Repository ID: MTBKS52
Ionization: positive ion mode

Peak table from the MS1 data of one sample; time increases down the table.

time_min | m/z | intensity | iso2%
18.32 | 138.966 | 7.1e0 | -
18.32 | 245.871 | 6.1e0 | -
18.33 | 171.993 | 1.7e1 | -
18.33 | 235.870 | 1.5e1 | -
18.34 | 291.868 | 1.0e1 | -
18.34 | 101.967 | 7.2e0 | -
18.36 | 304.895 | 1.6e1 | -
18.36 | 184.991 | 1.4e1 | -
18.37 | 117.938 | 3.5e1 | -
18.37 | 408.786 | 3.4e1 | -
18.37 | 112.962 | 2.0e1 | -
18.37 | 256.888 | 1.5e1 | -
18.37 | 112.013 | 8.1e0 | -
18.38 | 110.017 | 1.7e1 | -
18.38 | 147.966 | 7.1e0 | -
18.38 | 129.966 | 6.1e0 | -
18.40 | 100.932 | 1.7e1 | -
18.41 | 318.787 | 1.3e1 | -
18.42 | 159.968 | 3.7e1 | -
18.42 | 244.868 | 1.1e1 | -
18.43 | 101.970 | 8.2e0 | -
18.43 | 130.009 | 7.1e0 | -
18.43 | 363.798 | 1.6e1 | -
18.44 | 186.956 | 5.2e1 | -
18.45 | 102.016 | 9.1e0 | -
18.46 | 117.936 | 3.1e1 | -
18.46 | 184.982 | 1.6e1 | -
18.47 | 287.890 | 2.0e1 | -
18.48 | 186.960 | 4.3e1 | -
18.48 | 182.976 | 3.9e1 | -
18.48 | 125.963 | 9.0e0 | -
18.49 | 135.942 | 2.8e1 | -
18.49 | 151.951 | 6.1e0 | -
18.49 | 338.828 | 6.1e0 | -
18.50 | 241.888 | 2.0e1 | -
18.50 | 512.828 | 7.4e0 | -
18.51 | 145.933 | 4.6e1 | -
18.53 | 276.894 | 1.6e1 | -
18.54 | 102.012 | 1.0e1 | -
18.54 | 242.891 | 8.1e0 | -
18.54 | 145.935 | 4.4e1 | -
18.54 | 107.947 | 1.6e1 | -
18.55 | 139.966 | 4.2e1 | -
18.56 | 246.865 | 4.6e1 | -
18.56 | 235.870 | 1.4e1 | -
18.57 | 259.886 | 1.7e1 | -
18.57 | 241.893 | 1.5e1 | -
18.58 | 143.962 | 3.6e1 | -
18.58 | 130.009 | 8.9e0 | -
18.60 | 142.961 | 4.4e1 | -
18.61 | 408.785 | 2.3e1 | -
18.61 | 126.974 | 1.1e1 | -
18.62 | 186.959 | 3.7e1 | -
18.64 | 100.936 | 2.0e1 | -
18.65 | 276.901 | 8.1e0 | -
18.66 | 135.947 | 3.3e1 | -
18.66 | 289.863 | 6.1e0 | -
18.67 | 154.994 | 8.9e0 | -
18.68 | 154.965 | 1.0e1 | -
18.68 | 140.962 | 8.5e0 | -
18.68 | 102.016 | 8.4e0 | -
18.69 | 258.888 | 3.8e1 | -
18.69 | 140.993 | 1.1e1 | -
18.71 | 119.943 | 8.1e0 | -
18.74 | 363.794 | 9.1e0 | -
18.75 | 143.964 | 3.8e1 | -
18.76 | 143.959 | 4.4e1 | -
18.76 | 235.877 | 1.6e1 | -
18.76 | 101.963 | 1.1e1 | -
18.76 | 453.793 | 1.0e1 | -
18.76 | 291.859 | 7.0e0 | -
18.77 | 142.963 | 2.8e1 | -
18.77 | 140.996 | 1.6e1 | -
18.77 | 112.952 | 8.1e0 | -
18.78 | 263.865 | 2.0e1 | -
18.78 | 126.950 | 7.6e0 | -
18.81 | 115.970 | 1.1e1 | -
18.81 | 144.958 | 6.1e0 | -
18.82 | 159.971 | 2.0e1 | -
18.83 | 106.995 | 7.1e0 | -
18.83 | 193.917 | 7.0e0 | -
18.85 | 262.859 | 1.3e1 | -
18.87 | 112.961 | 1.8e1 | -
18.87 | 156.965 | 7.1e0 | -
18.87 | 414.749 | 1.0e1 | -
18.88 | 258.885 | 2.9e1 | -
18.88 | 453.782 | 7.1e0 | -
18.90 | 131.968 | 8.1e0 | -
18.92 | 100.934 | 3.0e1 | -
18.92 | 140.962 | 7.1e0 | -
18.94 | 246.862 | 1.7e1 | -
18.94 | 363.781 | 7.1e0 | -
18.95 | 258.889 | 2.6e1 | -
18.96 | 128.948 | 3.2e1 | -
18.96 | 235.869 | 1.7e1 | -
18.97 | 130.969 | 3.9e1 | -
18.97 | 116.956 | 9.1e0 | -
18.98 | 186.956 | 3.3e1 | -
18.98 | 106.996 | 8.1e0 | -
19.00 | 143.962 | 4.0e1 | -
